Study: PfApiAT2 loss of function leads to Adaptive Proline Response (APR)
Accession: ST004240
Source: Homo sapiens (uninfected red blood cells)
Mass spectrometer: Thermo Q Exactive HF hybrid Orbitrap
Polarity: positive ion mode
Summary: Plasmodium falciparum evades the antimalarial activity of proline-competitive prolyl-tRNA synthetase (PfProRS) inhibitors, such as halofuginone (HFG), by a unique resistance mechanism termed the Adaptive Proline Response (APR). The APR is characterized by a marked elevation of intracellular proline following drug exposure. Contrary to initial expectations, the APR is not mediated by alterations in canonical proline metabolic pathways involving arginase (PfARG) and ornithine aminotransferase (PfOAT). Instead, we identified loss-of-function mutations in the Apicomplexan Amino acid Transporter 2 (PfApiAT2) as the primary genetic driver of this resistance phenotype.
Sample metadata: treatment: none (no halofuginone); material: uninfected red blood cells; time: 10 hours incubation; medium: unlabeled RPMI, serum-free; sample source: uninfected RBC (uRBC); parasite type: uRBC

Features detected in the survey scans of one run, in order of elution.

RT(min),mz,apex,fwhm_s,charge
9.05,214.144,4.3e5,4,-
9.05,140.068,2.0e6,2,-
9.05,186.213,4.5e5,1,-
9.06,186.213,5.4e5,5,-
9.06,143.081,3.9e5,4,-
9.07,72.081,2.4e5,10,-
9.08,100.112,3.0e5,22,-
9.08,90.526,2.4e5,2,-
9.08,103.131,2.3e5,16,-
9.09,186.230,5.5e5,8,-
9.10,216.096,2.8e5,41,-
9.10,187.219,3.3e5,2,-
9.11,158.040,5.0e5,6,-
9.11,202.144,5.0e5,4,-
9.11,206.140,2.6e5,9,-
9.12,412.209,5.0e5,5,-
9.12,214.100,4.3e5,9,-
9.12,303.300,1.1e6,4,1
9.12,83.060,4.7e5,23,-
9.12,170.117,3.1e5,3,-
9.12,319.295,2.9e5,4,-
9.13,273.121,1.6e6,3,1
9.13,294.213,4.0e5,3,-
9.13,203.219,3.1e5,70,-
9.13,168.016,2.9e5,3,-
9.14,364.245,3.3e5,5,-
9.15,197.173,2.8e5,269,-
9.16,102.128,2.1e6,3,-
9.17,186.228,4.5e5,27,-
9.18,75.100,9.4e5,3,-
9.19,265.177,9.8e5,13,-
9.20,102.128,2.0e6,2,-
9.20,124.087,1.2e6,11,-
9.20,215.089,3.2e5,13,-
9.21,143.997,1.3e6,4,-
9.21,75.100,1.2e6,6,-
9.21,186.213,5.9e5,4,-
9.21,214.079,4.2e5,39,-
9.21,208.039,3.7e5,15,-
9.21,187.218,2.8e5,2,-
